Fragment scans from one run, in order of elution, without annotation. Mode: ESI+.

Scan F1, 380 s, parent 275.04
m/z 111.51 / 226, 120.53 / 219, 155.28 / 205, 185.24 / 216, 187.29 / 223, 199.25 / 288, 230.17 / 263, 231.24 / 574, 233.10 / 308, 235.11 / 275, 239.22 / 295, 248.01 / 293, 251.98 / 253, 253.01 / 316, 257.16 / 446, 258.55 / 322, 259.17 / 999, 264.70 / 259.

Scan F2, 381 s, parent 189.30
m/z 100.49 / 122, 102.63 / 278, 102.95 / 135, 107.88 / 105, 109.13 / 143, 128.57 / 153, 144.38 / 91, 146.36 / 87, 151.25 / 81, 167.23 / 80, 169.29 / 78, 170.32 / 341, 170.66 / 118, 171.18 / 259, 172.36 / 240, 173.14 / 999, 173.38 / 89, 174.07 / 134.

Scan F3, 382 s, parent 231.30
m/z 133.50 / 156, 141.26 / 619, 171.21 / 158, 172.29 / 139, 185.24 / 875, 185.46 / 223, 186.28 / 213, 187.16 / 514, 188.23 / 207, 190.16 / 315, 191.17 / 183, 195.01 / 197, 202.28 / 147, 212.28 / 895, 213.19 / 999, 213.39 / 241, 214.23 / 263, 223.41 / 184.

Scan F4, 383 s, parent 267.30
m/z 133.34 / 214, 136.41 / 171, 152.36 / 183, 176.02 / 165, 205.04 / 233, 207.15 / 207, 211.21 / 206, 220.05 / 312, 222.18 / 176, 223.11 / 182, 225.12 / 185, 231.05 / 714, 233.19 / 175, 237.12 / 248, 242.77 / 429, 248.06 / 380, 249.22 / 999, 251.22 / 440.

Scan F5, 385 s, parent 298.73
m/z 136.35 / 256, 209.19 / 415, 211.23 / 245, 217.18 / 999, 227.15 / 263, 235.16 / 301, 237.76 / 194, 245.99 / 167, 256.20 / 170, 261.10 / 548, 262.06 / 228, 263.17 / 379, 275.01 / 222, 279.20 / 838, 280.13 / 241, 281.22 / 364, 282.14 / 176, 299.06 / 325.

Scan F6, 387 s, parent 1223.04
m/z 878.07 / 100, 1040.12 / 255, 1222.97 / 999, 1223.23 / 256.

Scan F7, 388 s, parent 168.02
m/z 109.66 / 147, 111.02 / 29, 120.50 / 108, 121.47 / 250, 122.39 / 57, 123.50 / 999, 123.76 / 162, 124.45 / 136, 126.40 / 516, 127.60 / 58, 133.40 / 231, 139.33 / 67, 144.30 / 220, 149.38 / 203, 150.39 / 120, 151.42 / 395, 152.00 / 42.

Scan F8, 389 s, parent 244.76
m/z 174.14 / 144, 182.25 / 258, 188.18 / 181, 191.25 / 180, 201.20 / 172, 203.19 / 193, 207.16 / 171, 208.04 / 146, 211.38 / 160, 213.24 / 181, 215.33 / 168, 221.19 / 215, 223.10 / 269, 225.24 / 999, 226.21 / 862, 227.18 / 501, 228.04 / 194, 235.76 / 189.

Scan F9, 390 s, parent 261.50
m/z 136.45 / 399, 188.38 / 234, 201.19 / 214, 214.26 / 226, 215.20 / 205, 219.31 / 241, 225.08 / 348, 226.04 / 405, 233.26 / 729, 235.12 / 252, 240.01 / 457, 242.05 / 662, 243.27 / 488, 244.18 / 430, 245.23 / 999, 245.51 / 232, 246.11 / 308, 251.03 / 290.

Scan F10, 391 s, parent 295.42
m/z 165.49 / 192, 182.32 / 471, 209.02 / 192, 217.15 / 571, 223.21 / 186, 235.29 / 212, 250.21 / 414, 257.03 / 231, 258.30 / 247, 260.79 / 211, 263.76 / 250, 272.98 / 223, 276.21 / 999, 277.15 / 802, 278.06 / 544, 279.14 / 883, 280.00 / 541, 282.01 / 242.

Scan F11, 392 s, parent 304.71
m/z 204.93 / 188, 230.61 / 240, 231.19 / 181, 245.24 / 223, 246.11 / 366, 248.25 / 212, 262.32 / 185, 264.29 / 184, 264.91 / 175, 267.25 / 275, 269.13 / 354, 279.96 / 307, 281.09 / 167, 285.11 / 999, 286.07 / 340, 287.19 / 516, 287.38 / 421, 288.08 / 423.

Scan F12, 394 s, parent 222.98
m/z 136.40 / 300, 149.38 / 200, 154.26 / 202, 178.17 / 282, 179.24 / 323, 181.10 / 999, 181.50 / 162, 182.39 / 257, 183.17 / 404, 193.26 / 142, 198.99 / 272, 203.23 / 161, 203.98 / 354, 204.38 / 281, 205.04 / 645, 206.28 / 564, 207.08 / 531, 215.01 / 236.

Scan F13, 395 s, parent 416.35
m/z 270.36 / 353, 283.05 / 771, 284.13 / 303, 294.98 / 417, 313.97 / 303, 326.95 / 403, 342.15 / 395, 371.09 / 316, 371.95 / 399, 373.13 / 344, 379.21 / 372, 381.10 / 602, 381.84 / 339, 397.10 / 999, 397.51 / 319, 398.14 / 549, 399.29 / 699, 399.99 / 468.

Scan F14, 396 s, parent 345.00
m/z 213.25 / 251, 255.05 / 303, 256.13 / 178, 257.11 / 149, 261.18 / 138, 262.19 / 145, 285.12 / 142, 300.16 / 178, 307.14 / 999, 308.10 / 285, 308.33 / 146, 308.98 / 168, 309.92 / 174, 310.90 / 134, 325.04 / 225, 326.15 / 498, 327.26 / 278, 328.19 / 713.

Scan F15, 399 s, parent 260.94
m/z 128.61 / 272, 136.32 / 794, 188.26 / 503, 191.33 / 311, 198.30 / 241, 200.26 / 218, 218.11 / 271, 219.08 / 736, 220.05 / 496, 224.12 / 417, 225.26 / 235, 233.18 / 832, 237.13 / 255, 242.20 / 999, 243.26 / 433, 244.16 / 583, 244.51 / 241, 245.18 / 509.

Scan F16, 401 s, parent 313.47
m/z 208.28 / 337, 222.97 / 715, 225.09 / 378, 251.20 / 421, 253.37 / 373, 268.19 / 416, 271.08 / 340, 276.17 / 536, 277.11 / 877, 278.06 / 532, 284.13 / 462, 290.06 / 396, 291.75 / 265, 294.08 / 528, 295.14 / 521, 296.08 / 261, 297.03 / 999, 298.14 / 649.

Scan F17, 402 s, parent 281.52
m/z 190.20 / 732, 195.15 / 302, 201.18 / 417, 202.12 / 323, 204.38 / 318, 205.28 / 516, 234.12 / 345, 237.18 / 480, 242.03 / 299, 245.16 / 514, 247.21 / 745, 252.01 / 349, 260.09 / 477, 262.13 / 513, 263.05 / 999, 264.13 / 413, 265.17 / 753, 265.50 / 328.

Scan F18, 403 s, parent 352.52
m/z 203.37 / 51, 231.34 / 55, 263.04 / 64, 280.99 / 65, 307.06 / 88, 308.15 / 55, 310.22 / 70, 315.09 / 93, 316.21 / 104, 329.38 / 999, 329.73 / 185, 330.41 / 145, 330.65 / 57, 331.48 / 77, 333.12 / 110, 334.09 / 61, 335.07 / 132, 336.13 / 59.

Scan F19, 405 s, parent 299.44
m/z 136.46 / 528, 209.05 / 999, 209.41 / 240, 211.09 / 283, 217.18 / 368, 223.10 / 238, 227.13 / 450, 229.11 / 227, 262.10 / 491, 263.19 / 566, 269.04 / 212, 274.98 / 347, 275.79 / 235, 276.95 / 288, 280.13 / 307, 281.16 / 508, 282.11 / 362, 283.07 / 531.

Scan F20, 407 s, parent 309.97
m/z 156.38 / 332, 219.14 / 400, 239.01 / 275, 250.26 / 393, 256.01 / 350, 257.15 / 432, 263.26 / 481, 265.08 / 441, 266.07 / 440, 267.03 / 324, 268.14 / 266, 269.05 / 285, 271.10 / 446, 271.89 / 480, 273.20 / 274, 290.94 / 838, 292.20 / 740, 292.99 / 999.

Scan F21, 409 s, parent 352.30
m/z 217.20 / 76, 231.38 / 62, 249.11 / 52, 263.03 / 86, 266.14 / 56, 277.40 / 43, 305.63 / 52, 307.16 / 81, 310.80 / 66, 312.99 / 46, 315.15 / 153, 316.16 / 53, 329.35 / 999, 329.52 / 76, 330.35 / 193, 333.11 / 176, 334.03 / 66, 335.11 / 76.

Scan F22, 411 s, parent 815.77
m/z 267.22 / 97, 269.06 / 86, 299.09 / 142, 355.11 / 999, 355.99 / 392, 585.89 / 115, 616.76 / 96, 680.67 / 155, 711.14 / 82, 717.38 / 104, 725.63 / 94, 740.70 / 93, 748.31 / 148, 757.01 / 237, 778.17 / 96, 778.79 / 227, 779.90 / 178, 780.96 / 113.

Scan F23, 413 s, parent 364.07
m/z 251.26 / 283, 273.03 / 832, 276.21 / 381, 284.99 / 379, 293.08 / 362, 304.99 / 326, 318.01 / 641, 321.98 / 330, 325.01 / 443, 326.61 / 467, 327.06 / 578, 330.18 / 282, 335.08 / 344, 345.07 / 698, 346.13 / 999, 347.05 / 975, 348.02 / 471, 361.64 / 370.

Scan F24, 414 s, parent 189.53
m/z 101.33 / 79, 102.68 / 253, 103.05 / 95, 116.35 / 86, 127.53 / 61, 128.46 / 120, 142.27 / 59, 158.33 / 53, 159.40 / 54, 160.26 / 48, 161.37 / 113, 163.03 / 52, 167.08 / 66, 170.33 / 172, 171.16 / 131, 173.16 / 999, 173.43 / 100, 174.30 / 48.

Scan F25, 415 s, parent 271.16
m/z 190.24 / 429, 204.13 / 167, 211.27 / 207, 226.12 / 140, 227.12 / 141, 228.02 / 143, 229.05 / 348, 230.13 / 164, 234.17 / 199, 235.13 / 351, 245.13 / 159, 249.99 / 133, 252.12 / 391, 253.18 / 999, 254.07 / 348, 255.11 / 204, 256.07 / 208, 263.76 / 113.

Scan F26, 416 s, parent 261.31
m/z 136.43 / 355, 187.51 / 234, 216.07 / 306, 216.95 / 348, 217.41 / 345, 222.89 / 224, 224.02 / 294, 225.18 / 272, 233.24 / 999, 234.07 / 251, 237.00 / 195, 239.95 / 238, 242.17 / 765, 243.16 / 784, 244.09 / 257, 245.18 / 411, 246.16 / 487, 250.76 / 215.

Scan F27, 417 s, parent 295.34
m/z 164.28 / 181, 182.28 / 428, 205.03 / 185, 212.24 / 268, 217.29 / 535, 223.11 / 226, 225.13 / 271, 235.21 / 201, 249.21 / 455, 253.06 / 247, 259.17 / 329, 261.16 / 363, 267.23 / 174, 276.20 / 999, 276.99 / 471, 278.14 / 393, 280.03 / 638, 289.04 / 279.

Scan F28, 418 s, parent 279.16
m/z 166.30 / 256, 190.31 / 249, 201.16 / 210, 223.18 / 309, 233.40 / 306, 234.10 / 508, 235.17 / 268, 236.14 / 243, 237.09 / 296, 238.83 / 258, 242.11 / 197, 244.14 / 275, 245.14 / 222, 254.96 / 204, 260.15 / 613, 261.18 / 999, 261.92 / 330, 262.94 / 227.

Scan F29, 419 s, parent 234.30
m/z 104.55 / 66, 114.88 / 38, 117.71 / 34, 142.38 / 39, 170.27 / 39, 188.33 / 75, 189.18 / 48, 191.34 / 34, 193.19 / 48, 198.25 / 347, 198.52 / 47, 199.19 / 52, 205.16 / 38, 215.24 / 73, 216.24 / 999, 216.48 / 102, 217.25 / 70, 218.39 / 35.

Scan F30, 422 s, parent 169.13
m/z 109.47 / 177, 115.79 / 70, 122.02 / 139, 123.43 / 999, 123.75 / 444, 124.13 / 117, 126.43 / 79, 127.05 / 69, 127.60 / 332, 129.88 / 140, 133.33 / 87, 133.72 / 62, 136.09 / 67, 141.39 / 113, 151.30 / 520, 151.64 / 265, 152.25 / 223, 153.17 / 172.

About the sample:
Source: Actinobacteria
MS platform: amaZon ETD
Preparation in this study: 1 L cultures in IPS-2 medium extracted with EtOAc or BuOH; 100 ug analysed by LC-MS/MS on amaZon ETD ion trap.
Sample: method: amaZon ETD ion trap; extract: butanol; medium: IPS-2; strain: CNQ796
Study: actinomycete CNQ796, CNQ027, CNP993, CNP994, CNT335, CNX449, CNX657 extracts
